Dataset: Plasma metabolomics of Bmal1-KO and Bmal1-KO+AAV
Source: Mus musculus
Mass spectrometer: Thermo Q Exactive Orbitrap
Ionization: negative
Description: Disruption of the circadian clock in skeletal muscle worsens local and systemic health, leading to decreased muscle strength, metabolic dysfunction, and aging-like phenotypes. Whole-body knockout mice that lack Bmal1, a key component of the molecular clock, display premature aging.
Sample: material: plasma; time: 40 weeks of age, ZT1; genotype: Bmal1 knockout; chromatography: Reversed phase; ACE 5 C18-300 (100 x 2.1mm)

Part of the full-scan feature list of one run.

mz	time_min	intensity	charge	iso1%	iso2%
243.196	12.15	1.5e5	1	16	-
378.239	12.16	2.0e5	1	26	4
281.137	12.16	1.8e5	1	15	-
251.129	12.18	2.2e5	1	14	-
265.144	12.20	2.1e5	1	18	-
524.278	12.20	2.5e5	1	32	7
313.238	12.20	1.2e5	1	20	-
177.092	12.23	2.1e5	1	11	-
241.181	12.23	1.6e5	1	14	-
199.134	12.23	1.6e5	1	15	-
236.141	12.24	2.6e5	1	16	-
361.163	12.24	2.8e5	1	22	-
281.137	12.25	1.2e5	1	19	-
267.160	12.26	1.4e5	1	20	-
385.223	12.27	1.1e5	1	23	-
239.165	12.29	6.0e5	1	16	1
309.170	12.29	4.9e5	1	19	-
237.149	12.29	3.0e5	1	15	-
347.111	12.30	1.1e5	1	18	-
279.123	12.30	4.4e5	1	18	-
243.196	12.31	4.0e5	1	16	-
265.144	12.32	5.3e5	1	16	-
333.132	12.32	2.9e5	1	20	-
207.139	12.33	3.5e5	1	14	-
241.181	12.34	1.8e5	1	16	-
500.278	12.34	1.5e5	-	-	-
381.226	12.37	1.7e5	1	22	-
524.278	12.38	1.2e5	1	32	7
211.134	12.38	1.1e5	1	16	-
215.165	12.40	4.0e5	1	13	-
239.165	12.44	1.4e5	1	16	-
536.299	12.44	1.1e5	1	30	9
265.108	12.45	1.1e5	-	-	-
267.196	12.47	1.1e5	1	17	-
500.278	12.48	1.4e5	1	26	-
687.276	12.48	1.9e5	1	31	9
129.976	12.48	1.7e5	-	-	-
309.170	12.49	1.1e5	1	19	-
241.181	12.50	1.4e5	1	12	-
391.285	12.51	3.3e5	1	29	4
437.290	12.51	1.4e5	1	29	5
512.299	12.52	3.2e5	1	25	5
643.288	12.53	1.4e5	1	36	10
474.262	12.54	3.4e5	1	24	-
313.238	12.55	4.8e5	1	19	2
498.262	12.58	1.7e5	1	28	-
271.191	12.59	7.7e5	1	17	2
215.165	12.63	1.9e5	1	13	-
309.170	12.63	1.3e5	1	18	-
687.276	12.64	2.4e5	1	33	8
488.238	12.64	1.9e5	1	32	4
283.191	12.64	1.3e5	1	15	-
524.278	12.64	1.7e5	1	31	-
410.221	12.65	6.4e5	1	25	32
643.288	12.65	2.4e5	1	35	-
437.240	12.65	1.6e5	1	26	-
464.276	12.65	1.4e5	1	27	-
241.181	12.66	1.3e5	1	12	-
227.165	12.67	1.1e5	-	-	-
586.314	12.67	3.9e5	1	33	-
113.989	12.68	1.3e5	-	-	-
580.286	12.69	2.0e5	1	28	-
500.278	12.69	1.3e5	1	28	36
191.108	12.70	7.9e5	1	13	-
269.212	12.70	2.1e5	1	19	-
498.262	12.71	2.8e5	1	28	-
215.010	12.72	1.7e5	1	10	-
380.257	12.73	2.0e5	1	20	-
307.116	12.73	1.7e5	1	18	-
195.139	12.73	1.2e5	1	11	-
544.267	12.75	1.1e5	-	-	-
621.304	12.77	1.2e5	1	29	7
630.302	12.78	2.4e5	1	33	10
215.165	12.78	9.6e5	1	14	2
311.186	12.78	2.4e5	1	18	-
283.152	12.78	1.2e5	1	16	-
654.302	12.80	1.3e5	1	30	11
267.196	12.82	1.2e5	1	18	-
450.262	12.82	3.5e5	1	23	5
269.212	12.83	2.1e5	1	19	-
556.325	12.83	6.3e5	1	28	6
307.152	12.85	2.3e5	1	18	-
522.262	12.86	1.2e5	1	31	-
361.163	12.87	4.2e5	1	21	-
544.267	12.87	2.4e5	1	31	5
568.267	12.87	1.3e5	1	37	-
193.035	12.88	1.1e5	-	-	-
315.253	12.89	3.5e5	1	19	-
213.149	12.89	1.4e5	1	14	-
363.182	12.90	1.1e5	-	-	-
313.078	12.91	3.4e5	1	26	15
501.300	12.92	1.3e5	1	34	10
571.288	12.93	2.6e5	1	27	6
528.285	12.93	1.5e5	1	25	32
674.289	12.93	1.1e5	1	32	9
606.302	12.94	5.8e5	1	31	7
621.304	12.94	1.6e5	-	-	-
610.314	12.95	2.5e5	1	34	-
503.338	12.95	1.4e5	1	40	9
457.332	12.95	3.4e5	1	32	7
